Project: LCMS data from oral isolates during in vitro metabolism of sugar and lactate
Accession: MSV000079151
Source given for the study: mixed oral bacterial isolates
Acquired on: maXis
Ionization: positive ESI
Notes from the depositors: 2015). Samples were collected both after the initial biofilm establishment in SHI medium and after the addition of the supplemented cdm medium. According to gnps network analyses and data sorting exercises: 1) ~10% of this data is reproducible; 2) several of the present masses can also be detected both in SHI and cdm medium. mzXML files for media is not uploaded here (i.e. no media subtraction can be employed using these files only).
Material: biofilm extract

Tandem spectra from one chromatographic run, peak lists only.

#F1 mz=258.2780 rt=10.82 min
Intermediate (10-40%): 134.9426, 170.1945, 192.9353, 200.9480, 214.1703, 217.1619 | Dominant (above 40% of base peak): 187.0321, 198.9499, 216.0209, 258.2789

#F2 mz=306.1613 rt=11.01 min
Dominant (above 40% of base peak): 118.9921, 171.1200, 240.9510, 241.8818, 246.9160, 263.1973, 273.9767, 288.2440, 303.2338, 304.2987

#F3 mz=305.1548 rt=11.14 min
Intermediate (10-40%): 159.1200, 163.1483, 171.1200, 173.1384, 174.0982, 175.1502, 188.1087, 262.1747, 289.2078 | Dominant (above 40% of base peak): 305.1546

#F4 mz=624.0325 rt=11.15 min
Minor (below 10%): 331.9539, 351.9545, 393.9694, 395.9620, 455.9879, 475.9904, 477.9916, 558.0173 | Intermediate (10-40%): 540.0027 | Dominant (above 40% of base peak): 622.0284

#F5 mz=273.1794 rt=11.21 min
Minor (below 10%): 107.0852, 145.0981, 193.1896, 212.2076, 213.2131, 246.2346 | Intermediate (10-40%): 229.2173, 231.2175 | Dominant (above 40% of base peak): 230.2171, 273.1789

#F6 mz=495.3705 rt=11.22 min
Intermediate (10-40%): 257.1981, 362.2948, 371.8046, 380.3066, 495.3707 | Dominant (above 40% of base peak): 229.2156, 267.1660, 285.1754, 303.1842, 371.3032

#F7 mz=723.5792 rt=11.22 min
Minor (below 10%): 268.1653, 321.1930, 496.3795, 514.3832 | Intermediate (10-40%): 267.1609, 285.1693, 303.1835, 375.3064, 495.3690 | Dominant (above 40% of base peak): 374.3021

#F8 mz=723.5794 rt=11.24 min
Minor (below 10%): 262.9487, 494.5645, 678.1663 | Intermediate (10-40%): 267.1643, 285.1733, 303.1863, 375.3065, 495.3650, 497.3835 | Dominant (above 40% of base peak): 374.3020

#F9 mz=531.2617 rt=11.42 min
Minor (below 10%): 280.9316, 295.9413, 320.1178, 322.1194, 330.9230, 402.1445, 487.2985, 505.0472 | Intermediate (10-40%): 432.2273 | Dominant (above 40% of base peak): 531.2604

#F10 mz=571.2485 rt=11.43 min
Intermediate (10-40%): 306.9569, 405.3076, 412.0872, 412.8390, 550.2770, 552.2692, 561.2687, 571.2448 | Dominant (above 40% of base peak): 531.2611, 532.2642

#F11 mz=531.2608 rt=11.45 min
Minor (below 10%): 201.9337, 320.1106, 363.1021, 483.7974, 487.2920, 515.2463 | Intermediate (10-40%): 375.1773, 431.2448, 488.2991 | Dominant (above 40% of base peak): 531.2578

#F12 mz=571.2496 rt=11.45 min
Minor (below 10%): 267.0273, 303.1053, 526.0178, 531.1701 | Intermediate (10-40%): 509.2105, 532.2628, 543.2538, 562.2644, 571.2551 | Dominant (above 40% of base peak): 531.2592

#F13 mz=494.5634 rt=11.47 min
Minor (below 10%): 280.9315 | Intermediate (10-40%): 256.8876, 270.3125, 288.9066, 296.1912, 359.1576, 436.9631, 450.8338, 476.2628 | Dominant (above 40% of base peak): 494.5660

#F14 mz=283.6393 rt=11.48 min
Intermediate (10-40%): 156.8882 | Dominant (above 40% of base peak): 146.9403, 156.0868, 158.0498, 183.0738, 207.1711, 230.9577, 244.2337, 268.2908, 281.1351

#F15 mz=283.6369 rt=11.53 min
Dominant (above 40% of base peak): 153.1247, 158.0724, 167.1445, 184.9502, 187.1627, 188.9148, 191.1894, 215.1939, 243.0440, 263.1263

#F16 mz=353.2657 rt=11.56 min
Minor (below 10%): 91.0546, 181.1588 | Intermediate (10-40%): 165.1230, 251.2010, 264.2702, 331.3043, 333.2477, 335.2909, 351.1815 | Dominant (above 40% of base peak): 353.2635

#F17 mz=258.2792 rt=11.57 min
Intermediate (10-40%): 203.9041, 220.2109 | Dominant (above 40% of base peak): 107.0872, 148.9641, 159.1325, 183.1761, 201.1257, 238.2246, 245.1271, 258.2765

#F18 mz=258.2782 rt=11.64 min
Intermediate (10-40%): 115.1121, 132.1069, 134.9980, 203.1404, 212.9052, 217.9264, 238.0680, 240.2656, 256.2755 | Dominant (above 40% of base peak): 258.2786

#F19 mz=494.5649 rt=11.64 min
Minor (below 10%): 288.9167, 395.1627, 424.3008 | Intermediate (10-40%): 211.0853, 231.0666, 235.1444, 270.3060, 471.1385, 479.2644 | Dominant (above 40% of base peak): 494.5637

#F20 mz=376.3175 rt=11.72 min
Intermediate (10-40%): 186.9204, 230.9063, 250.9414, 259.1254, 270.9477, 306.9534, 319.2006, 333.7747, 354.7394 | Dominant (above 40% of base peak): 376.3195

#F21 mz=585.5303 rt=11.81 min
Intermediate (10-40%): 254.0851, 305.2660, 306.2565, 315.1635, 328.2349, 443.7080, 458.6984, 582.9037, 583.3870 | Dominant (above 40% of base peak): 304.2587

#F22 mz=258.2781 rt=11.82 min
Minor (below 10%): 234.9552 | Intermediate (10-40%): 131.0499, 183.1196, 214.0887, 217.8764, 225.8983, 242.0860, 243.1214, 256.2628 | Dominant (above 40% of base peak): 258.2760

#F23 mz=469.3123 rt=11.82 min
Minor (below 10%): 132.9822, 291.0145, 336.9163, 343.1958, 409.2235, 422.8630, 436.3309, 466.5231 | Intermediate (10-40%): 467.5275 | Dominant (above 40% of base peak): 469.3148

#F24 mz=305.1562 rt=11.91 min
Minor (below 10%): 172.9946, 177.1208, 259.2410, 265.1124, 277.9974 | Intermediate (10-40%): 109.0986, 123.1154, 191.1785, 199.9535 | Dominant (above 40% of base peak): 305.1562

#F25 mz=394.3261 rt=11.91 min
Minor (below 10%): 184.0745 | Intermediate (10-40%): 135.0028, 321.1917, 325.1954, 325.2636, 329.9790, 334.8523, 349.0089, 372.7609 | Dominant (above 40% of base peak): 394.3289

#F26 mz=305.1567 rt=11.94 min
Minor (below 10%): 100.9939, 220.9071, 260.2386, 261.0033, 281.1321, 283.1144, 291.2662, 303.2410 | Dominant (above 40% of base peak): 305.1559

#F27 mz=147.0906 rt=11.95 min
Intermediate (10-40%): 102.0487, 103.9513, 105.9556, 106.0622, 121.9654, 123.9685, 124.0158, 133.9580 | Dominant (above 40% of base peak): 134.0950, 135.1034

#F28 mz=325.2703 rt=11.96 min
Minor (below 10%): 148.8866, 249.9999, 271.2134, 280.9285, 285.2784, 286.2743, 286.3315, 310.3067 | Intermediate (10-40%): 286.3053 | Dominant (above 40% of base peak): 325.2694

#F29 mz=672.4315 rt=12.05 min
Intermediate (10-40%): 200.9453, 295.8764, 427.8547, 491.1848, 517.8389, 595.8749, 627.8170, 649.8186, 655.4572 | Dominant (above 40% of base peak): 672.4357

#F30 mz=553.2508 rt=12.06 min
Minor (below 10%): 195.0977, 291.1880, 497.3129, 550.6106 | Intermediate (10-40%): 226.9527, 359.2145, 419.2100, 485.1430, 551.3954 | Dominant (above 40% of base peak): 553.2510

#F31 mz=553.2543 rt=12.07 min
Minor (below 10%): 229.8793, 340.9101, 399.9007, 435.2758, 445.7772, 513.3241, 536.5079 | Intermediate (10-40%): 354.3236, 550.6264 | Dominant (above 40% of base peak): 553.2545

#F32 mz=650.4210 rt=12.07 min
Intermediate (10-40%): 134.9957, 220.9335, 226.9466, 264.2704, 271.1313, 299.0204, 440.3104, 539.3112, 647.9373 | Dominant (above 40% of base peak): 650.4251

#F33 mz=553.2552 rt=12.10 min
Minor (below 10%): 173.0965, 234.9491, 235.1627, 295.2055, 406.1975, 419.1850, 421.1867, 536.4907, 551.6386 | Dominant (above 40% of base peak): 553.2551

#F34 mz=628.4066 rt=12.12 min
Minor (below 10%): 135.0790, 166.0271, 199.1240, 311.2855, 322.9131, 353.2231, 391.2205, 426.3410, 579.9168 | Dominant (above 40% of base peak): 628.4074

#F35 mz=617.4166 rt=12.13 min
Dominant (above 40% of base peak): 200.9537, 210.1122, 328.2350, 344.7574, 351.9600, 377.2160, 413.9723, 540.0040, 558.0515, 617.4164

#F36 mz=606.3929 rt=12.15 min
Minor (below 10%): 310.3030, 330.2464, 448.8205, 465.2861, 491.8463, 564.7521, 582.9784, 603.4680, 604.4289 | Dominant (above 40% of base peak): 606.3942

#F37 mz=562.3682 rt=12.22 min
Minor (below 10%): 366.2684, 426.0902 | Intermediate (10-40%): 135.0027, 283.2749, 288.9236, 309.6933, 517.3329, 546.3221, 560.5072 | Dominant (above 40% of base peak): 562.3636

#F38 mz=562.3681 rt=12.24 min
Minor (below 10%): 273.2656, 277.8877, 284.1398, 289.2519, 538.2672, 544.7277, 559.4151, 560.4040, 560.6685 | Dominant (above 40% of base peak): 562.3675

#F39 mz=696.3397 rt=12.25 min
Minor (below 10%): 98.9521, 107.9644, 158.9619, 232.9280, 478.8072, 660.2729 | Intermediate (10-40%): 581.2306, 637.3077, 638.3060 | Dominant (above 40% of base peak): 659.2868

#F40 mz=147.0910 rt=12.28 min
Intermediate (10-40%): 104.0101, 117.0592, 120.0830, 121.9609, 124.0224, 133.9576, 136.1050 | Dominant (above 40% of base peak): 134.0978, 135.1037, 147.0933

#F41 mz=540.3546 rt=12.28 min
Minor (below 10%): 133.0833, 155.8757, 166.0862, 200.9594, 283.0742, 307.1454, 321.8625, 507.4926, 537.5767 | Dominant (above 40% of base peak): 540.3544

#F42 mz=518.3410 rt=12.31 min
Minor (below 10%): 133.0903, 135.0028, 226.0692, 301.1376, 339.2296, 380.9634, 507.8382, 515.4014, 516.3940 | Dominant (above 40% of base peak): 518.3409

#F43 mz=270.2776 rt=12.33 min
Minor (below 10%): 97.9903, 141.9083, 176.9725, 217.1986, 268.2357 | Intermediate (10-40%): 119.0856, 147.1190, 213.1058, 229.2221 | Dominant (above 40% of base peak): 270.2776

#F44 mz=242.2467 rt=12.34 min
Minor (below 10%): 107.0853, 125.0975, 128.9556, 173.0757, 175.9467, 224.2325 | Intermediate (10-40%): 117.9546, 240.1610, 240.1941 | Dominant (above 40% of base peak): 242.2468

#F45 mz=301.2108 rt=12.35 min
Minor (below 10%): 95.0865, 117.0893, 148.0716, 240.2398, 276.2644, 298.9207, 299.1719 | Intermediate (10-40%): 257.2438, 258.2500 | Dominant (above 40% of base peak): 301.2104

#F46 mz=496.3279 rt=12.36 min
Minor (below 10%): 173.0835, 209.1151, 218.0994, 357.1262, 421.3054, 436.2522, 480.8694, 485.3356 | Dominant (above 40% of base peak): 494.5633, 496.3268

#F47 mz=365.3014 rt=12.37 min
Minor (below 10%): 131.0522, 161.1298, 184.0721, 228.1926, 233.0677, 242.8486, 301.2098, 335.2928 | Intermediate (10-40%): 363.2832 | Dominant (above 40% of base peak): 365.3014

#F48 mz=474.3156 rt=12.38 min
Minor (below 10%): 191.1069, 239.1534, 257.3058, 336.9239, 457.3355, 463.3307, 471.3618 | Intermediate (10-40%): 200.9509, 471.3219 | Dominant (above 40% of base peak): 474.3163

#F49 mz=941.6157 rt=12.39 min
Intermediate (10-40%): 135.0027, 351.2323, 361.0197, 497.3177, 659.3542, 685.3745, 686.3702, 744.8693, 802.8368 | Dominant (above 40% of base peak): 941.6140

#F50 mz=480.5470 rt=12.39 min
Intermediate (10-40%): 97.0273, 136.1150, 148.9375, 184.8935, 228.2668, 270.9872, 301.2168, 395.2816, 422.1352 | Dominant (above 40% of base peak): 480.5485

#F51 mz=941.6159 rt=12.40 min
Intermediate (10-40%): 135.0027, 201.9565, 526.9227, 618.5065, 659.3637, 660.3586, 685.3730, 779.5352, 779.5771 | Dominant (above 40% of base peak): 941.6123

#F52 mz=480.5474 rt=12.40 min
Minor (below 10%): 184.0771, 243.9398, 262.9359, 316.2669, 318.9626, 432.8876, 443.3729 | Intermediate (10-40%): 217.1049, 387.2077 | Dominant (above 40% of base peak): 480.5482

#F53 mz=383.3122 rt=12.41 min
Minor (below 10%): 373.2912 | Intermediate (10-40%): 213.0273, 295.2058, 313.2268, 317.1745, 360.2411, 361.2505, 364.7503, 365.2397 | Dominant (above 40% of base peak): 383.3093

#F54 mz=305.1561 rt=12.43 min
Minor (below 10%): 133.0994, 285.2111, 301.1270, 303.1438, 303.1889, 303.3102 | Dominant (above 40% of base peak): 305.1569

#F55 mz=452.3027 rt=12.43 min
Minor (below 10%): 109.1027, 184.8908, 218.9207, 254.1994, 314.9940, 329.1768, 339.1194, 450.3018 | Intermediate (10-40%): 432.7095 | Dominant (above 40% of base peak): 452.3014

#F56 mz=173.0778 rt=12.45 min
Minor (below 10%): 132.0773, 161.1147 | Intermediate (10-40%): 105.0132, 135.1068 | Dominant (above 40% of base peak): 173.0788

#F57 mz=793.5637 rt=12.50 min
Minor (below 10%): 107.9623, 200.9536, 226.9435, 242.8577, 525.1603, 615.1744, 644.5018, 725.4318 | Intermediate (10-40%): 184.0717 | Dominant (above 40% of base peak): 793.5629

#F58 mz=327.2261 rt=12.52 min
Minor (below 10%): 156.1390, 169.1600, 195.1781, 258.9300, 285.2714, 287.3222, 325.2057 | Intermediate (10-40%): 266.2572, 267.2703 | Dominant (above 40% of base peak): 327.2243

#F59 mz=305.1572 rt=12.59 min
Minor (below 10%): 145.0648, 180.0465, 253.0301, 259.0938, 263.9698, 292.1161, 303.1371, 303.1891 | Intermediate (10-40%): 139.1152 | Dominant (above 40% of base peak): 305.1571

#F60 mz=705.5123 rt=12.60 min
Minor (below 10%): 357.1544 | Intermediate (10-40%): 98.9839, 158.9648, 184.0728, 226.9520, 564.5466, 564.7812, 703.5708 | Dominant (above 40% of base peak): 563.5407, 705.5098

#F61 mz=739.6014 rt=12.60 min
Minor (below 10%): 150.1277, 202.8968, 226.9541, 244.9780, 672.9427, 694.8224 | Intermediate (10-40%): 184.0699, 382.3053, 383.3080 | Dominant (above 40% of base peak): 381.2979

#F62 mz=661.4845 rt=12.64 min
Minor (below 10%): 200.9538, 253.9203, 301.2134, 303.2132, 354.2676, 375.0468, 394.7279, 438.1875, 446.8580 | Dominant (above 40% of base peak): 661.4840

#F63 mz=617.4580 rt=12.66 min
Minor (below 10%): 199.0933, 200.9538, 269.9400, 351.9528, 396.9217, 411.9139, 478.0023, 557.9951, 559.5103 | Dominant (above 40% of base peak): 617.4575

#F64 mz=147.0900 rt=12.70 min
Minor (below 10%): 133.0787 | Intermediate (10-40%): 103.9566, 106.0633, 120.0826, 121.9679, 123.9628, 131.9608, 147.0935 | Dominant (above 40% of base peak): 134.0956, 135.1040

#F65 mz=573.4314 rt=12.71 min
Intermediate (10-40%): 173.1306, 174.0825, 184.8907, 287.2650, 439.1253, 494.5692, 511.3798, 553.3317, 569.4301 | Dominant (above 40% of base peak): 573.4310

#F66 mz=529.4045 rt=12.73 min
Minor (below 10%): 226.9527, 288.8493, 291.8914, 396.9057, 489.2987 | Intermediate (10-40%): 249.0630, 297.0038, 310.9767, 527.3477 | Dominant (above 40% of base peak): 529.4039

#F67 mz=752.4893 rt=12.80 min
Intermediate (10-40%): 97.1038, 164.0066, 272.2598, 461.8881, 570.5242, 591.5316, 709.4952, 709.5268, 749.6872 | Dominant (above 40% of base peak): 752.4867

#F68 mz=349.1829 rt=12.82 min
Minor (below 10%): 135.0049, 184.0743, 184.8879, 309.2031, 335.1761, 347.1616, 347.2042, 347.3006 | Intermediate (10-40%): 264.2638 | Dominant (above 40% of base peak): 349.1829

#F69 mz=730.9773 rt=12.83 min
Intermediate (10-40%): 226.9483, 307.3091, 589.5539, 591.5619, 592.5560, 684.8687, 727.4893 | Dominant (above 40% of base peak): 184.0712, 590.5593, 730.9774

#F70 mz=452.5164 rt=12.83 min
Intermediate (10-40%): 184.0706, 190.9197, 216.9257, 299.1133, 382.3003, 392.0631, 409.3283, 435.9944, 450.2044 | Dominant (above 40% of base peak): 452.5169

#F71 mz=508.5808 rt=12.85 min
Minor (below 10%): 107.9644, 173.0729, 368.9928, 438.9123, 441.8735, 491.2857 | Intermediate (10-40%): 141.1245, 156.9982, 506.3181 | Dominant (above 40% of base peak): 508.5789

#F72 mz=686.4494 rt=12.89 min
Minor (below 10%): 214.1558, 226.9496, 270.9767, 327.9069, 443.2470, 479.8661, 654.0564, 684.6189, 684.6261 | Dominant (above 40% of base peak): 686.4507

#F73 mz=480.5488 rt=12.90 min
Minor (below 10%): 132.9891, 243.2923, 312.0655, 344.8608, 361.2504, 426.3204, 432.1797, 464.5182, 477.4582 | Dominant (above 40% of base peak): 480.5481

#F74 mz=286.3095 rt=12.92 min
Intermediate (10-40%): 170.0567, 216.9199, 217.1193, 218.9237, 228.0965, 265.2488, 267.1907 | Dominant (above 40% of base peak): 284.2956, 284.3417

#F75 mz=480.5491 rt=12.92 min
Intermediate (10-40%): 135.0022, 148.9371, 150.1247, 195.1225, 226.9563, 256.3064, 329.1778, 382.3291, 439.0062 | Dominant (above 40% of base peak): 480.5554

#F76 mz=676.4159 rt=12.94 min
Intermediate (10-40%): 200.9581, 336.9661, 350.2560, 362.9410, 629.4393, 642.6350, 643.4533, 673.5839 | Dominant (above 40% of base peak): 642.4460, 642.9496

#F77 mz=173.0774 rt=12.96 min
Minor (below 10%): 135.1071, 159.0956 | Intermediate (10-40%): 137.9722, 139.8370, 160.1039 | Dominant (above 40% of base peak): 173.0813

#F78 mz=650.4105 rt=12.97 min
Intermediate (10-40%): 249.1307, 252.2250, 263.9328, 573.5378, 582.8267, 600.7791, 620.9155, 632.6328, 647.6479 | Dominant (above 40% of base peak): 620.4234

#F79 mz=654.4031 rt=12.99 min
Minor (below 10%): 194.9977, 200.9546, 452.9752, 621.0238, 622.4083, 651.4503 | Intermediate (10-40%): 226.9491, 621.4092 | Dominant (above 40% of base peak): 620.4109, 620.9086

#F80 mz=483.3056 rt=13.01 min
Minor (below 10%): 225.1960 | Intermediate (10-40%): 189.0170, 233.1680, 329.1717, 355.2682, 481.3187, 481.3327 | Dominant (above 40% of base peak): 480.5475, 481.5494, 483.3052

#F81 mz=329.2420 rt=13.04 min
Minor (below 10%): 109.1005, 194.9862, 261.1301, 272.1183, 287.2714, 303.2890, 314.1746 | Intermediate (10-40%): 286.2824, 304.2860 | Dominant (above 40% of base peak): 329.2404

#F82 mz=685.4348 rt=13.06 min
Minor (below 10%): 134.0469, 311.3097, 354.8854, 355.1591, 371.2402, 620.4127, 644.5772, 682.6668, 683.4493 | Dominant (above 40% of base peak): 685.4349

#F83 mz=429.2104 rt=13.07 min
Minor (below 10%): 173.0780, 294.9288, 358.3017, 362.9352, 389.2856 | Intermediate (10-40%): 158.9668, 184.8919, 427.3022 | Dominant (above 40% of base peak): 226.9522, 429.2101

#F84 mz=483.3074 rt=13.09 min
Minor (below 10%): 175.0292, 189.0101 | Intermediate (10-40%): 138.1355, 142.9534, 329.1747, 345.1579, 415.3137 | Dominant (above 40% of base peak): 480.5528, 481.5506, 483.3091

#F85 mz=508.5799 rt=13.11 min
Minor (below 10%): 150.1277, 177.1103, 198.9558, 232.9009, 256.3015, 271.3164, 288.9274, 369.8810, 506.3324 | Dominant (above 40% of base peak): 508.5834

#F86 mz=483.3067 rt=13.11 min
Intermediate (10-40%): 155.1414, 189.0163, 190.0273, 215.1445, 228.2620, 329.1723, 330.1762 | Dominant (above 40% of base peak): 480.5469, 481.5559, 483.3046

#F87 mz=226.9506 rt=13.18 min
Intermediate (10-40%): 142.9944, 149.1324 | Dominant (above 40% of base peak): 126.9676, 128.1491, 135.1119, 146.9627, 170.1510, 184.2091, 185.2137, 225.2048

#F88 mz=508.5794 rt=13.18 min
Minor (below 10%): 165.1263, 200.9630, 236.1354, 239.9583, 254.2798, 256.2958, 309.2009, 466.3276 | Intermediate (10-40%): 506.5668 | Dominant (above 40% of base peak): 508.5810

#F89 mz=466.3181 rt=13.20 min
Minor (below 10%): 135.0005, 148.1833, 242.2820, 265.9630, 270.9791, 399.3207, 442.2345, 458.1624, 464.3003 | Dominant (above 40% of base peak): 466.3192

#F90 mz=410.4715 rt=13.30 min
Minor (below 10%): 218.9208, 349.1914, 368.2214, 369.1844, 380.7224, 389.7182, 399.3519 | Intermediate (10-40%): 184.0720, 408.3749 | Dominant (above 40% of base peak): 410.4694

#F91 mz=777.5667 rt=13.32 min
Intermediate (10-40%): 174.9490, 200.9486, 216.9197, 226.9504, 314.2810, 360.2526, 414.9489, 507.9276, 774.5601 | Dominant (above 40% of base peak): 777.5680

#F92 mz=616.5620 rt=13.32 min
Intermediate (10-40%): 226.9521, 310.3137, 373.9761, 415.2813, 483.3386, 504.2518, 557.1493, 595.8069, 613.5637 | Dominant (above 40% of base peak): 616.5617

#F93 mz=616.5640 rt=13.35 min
Minor (below 10%): 411.8775, 528.8480, 578.2599 | Intermediate (10-40%): 184.9801, 270.9807, 315.0569, 333.0773, 521.2297, 577.2877 | Dominant (above 40% of base peak): 616.5607

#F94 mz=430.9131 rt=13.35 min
Intermediate (10-40%): 90.9806, 158.9583, 184.8935, 224.8767, 227.9493, 397.2151, 428.3448, 429.2762, 429.3100 | Dominant (above 40% of base peak): 226.9492

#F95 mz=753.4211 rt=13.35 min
Intermediate (10-40%): 120.9673, 150.1349, 184.0772, 420.8768, 686.4415, 687.4306, 689.4994, 751.6481, 753.4253 | Dominant (above 40% of base peak): 685.4364

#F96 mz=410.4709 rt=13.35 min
Minor (below 10%): 126.8981, 191.7816, 407.3661 | Intermediate (10-40%): 158.1826, 175.9599, 216.9196, 226.9498, 264.2718, 408.3830 | Dominant (above 40% of base peak): 410.4702

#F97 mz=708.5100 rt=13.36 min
Intermediate (10-40%): 439.2028, 440.2054, 496.2686, 552.3260, 553.3287, 664.4493 | Dominant (above 40% of base peak): 495.2643, 551.3297, 663.4525, 708.5101

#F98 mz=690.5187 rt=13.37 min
Minor (below 10%): 177.1713, 226.9468, 420.8840, 498.2857, 556.8560 | Intermediate (10-40%): 200.9492, 686.4372, 688.4431 | Dominant (above 40% of base peak): 687.4419, 690.5184

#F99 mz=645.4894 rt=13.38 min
Minor (below 10%): 90.9845, 150.1271, 158.9647, 177.1607, 226.9514, 603.4393, 603.9576, 643.4858, 643.5794 | Dominant (above 40% of base peak): 645.4908

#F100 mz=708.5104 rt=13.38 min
Intermediate (10-40%): 184.0766, 439.2047, 496.2674, 552.3313, 608.3845 | Dominant (above 40% of base peak): 495.2623, 551.3287, 663.4517, 664.4549, 708.5124

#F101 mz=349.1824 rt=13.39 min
Minor (below 10%): 148.1106, 164.1402, 264.2610, 303.8307, 340.7380, 344.3884, 347.1344, 347.2144, 347.2490 | Dominant (above 40% of base peak): 349.1832

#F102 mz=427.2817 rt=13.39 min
Minor (below 10%): 329.1700, 340.2165, 381.8731, 424.3262 | Intermediate (10-40%): 90.9788, 158.9647, 226.9526, 260.0334, 425.2798 | Dominant (above 40% of base peak): 427.2804

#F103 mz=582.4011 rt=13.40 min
Intermediate (10-40%): 135.0005, 150.1278, 200.9511, 226.9560, 406.8484, 435.1893, 522.6104, 579.4659, 580.5743 | Dominant (above 40% of base peak): 582.4043

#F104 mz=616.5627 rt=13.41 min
Minor (below 10%): 207.9888, 216.9232, 226.9470, 312.3051, 333.0755, 582.8209, 613.5474, 613.9028, 614.4207 | Dominant (above 40% of base peak): 616.5635

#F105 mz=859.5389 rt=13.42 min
Minor (below 10%): 135.0075, 380.9379, 604.2992, 604.9658, 660.3600 | Intermediate (10-40%): 603.2932, 631.3298, 659.3544, 697.4870 | Dominant (above 40% of base peak): 859.5383

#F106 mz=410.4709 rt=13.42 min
Minor (below 10%): 189.0219, 217.1137, 315.1817, 364.0708, 383.9567, 408.3159 | Intermediate (10-40%): 184.8829, 216.9194, 276.9401 | Dominant (above 40% of base peak): 410.4719

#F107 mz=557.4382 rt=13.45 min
Minor (below 10%): 158.9648, 186.8936, 200.9511, 217.1049, 281.9304, 554.3602, 555.3641 | Intermediate (10-40%): 226.9491, 352.9009 | Dominant (above 40% of base peak): 557.4375

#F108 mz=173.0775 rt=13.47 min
Minor (below 10%): 134.0932, 135.1069, 135.9224, 144.0843, 146.0829, 158.0900, 159.1076 | Intermediate (10-40%): 159.0901 | Dominant (above 40% of base peak): 173.0777

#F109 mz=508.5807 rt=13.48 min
Minor (below 10%): 252.2677, 256.3009, 257.9385, 270.3112, 298.3293, 394.4039, 433.2440, 484.8320, 506.5726 | Dominant (above 40% of base peak): 508.5806

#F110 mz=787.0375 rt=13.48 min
Intermediate (10-40%): 122.0967, 135.0028, 150.1280, 158.9596, 226.9498, 260.9487, 379.9308, 783.5668 | Dominant (above 40% of base peak): 184.0728, 787.0431

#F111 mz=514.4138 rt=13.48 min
Intermediate (10-40%): 107.9687, 184.8849, 226.8779, 252.8844, 308.8781, 467.4928, 471.7916, 511.5623, 511.5965 | Dominant (above 40% of base peak): 514.4115

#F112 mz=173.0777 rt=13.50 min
Minor (below 10%): 97.9490, 105.0561, 119.0574, 130.0699, 132.0728, 140.0510, 150.9702, 159.0901, 160.1021 | Dominant (above 40% of base peak): 173.0785

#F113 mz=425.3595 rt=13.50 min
Minor (below 10%): 107.0524, 150.1252, 159.0976, 173.8517, 259.8888, 290.9334, 311.9040, 314.8564, 423.4366 | Dominant (above 40% of base peak): 425.3589

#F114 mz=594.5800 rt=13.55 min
Intermediate (10-40%): 173.0791, 252.8754, 430.9110, 525.8274, 525.9186, 591.3913, 592.5742, 592.6539 | Dominant (above 40% of base peak): 310.3077, 328.3206

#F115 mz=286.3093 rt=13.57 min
Minor (below 10%): 239.1569, 271.2925 | Intermediate (10-40%): 186.1897, 216.9203, 218.9205, 245.8824, 258.1371, 270.1104, 284.2888 | Dominant (above 40% of base peak): 286.3112

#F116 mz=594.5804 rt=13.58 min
Intermediate (10-40%): 173.0757, 184.8830, 226.9501, 270.9727, 309.8165, 456.8600, 459.9000 | Dominant (above 40% of base peak): 310.3091, 311.3096, 328.3177

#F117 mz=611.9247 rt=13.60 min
Intermediate (10-40%): 135.0006, 173.0749, 184.8883, 200.9524, 270.9745, 474.9349, 571.4816, 609.3745, 609.4911 | Dominant (above 40% of base peak): 611.9240

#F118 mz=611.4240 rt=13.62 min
Intermediate (10-40%): 150.1351, 200.9509, 270.9742, 336.9290, 540.9402, 566.5613, 608.6090, 608.9521, 609.0699 | Dominant (above 40% of base peak): 611.4178
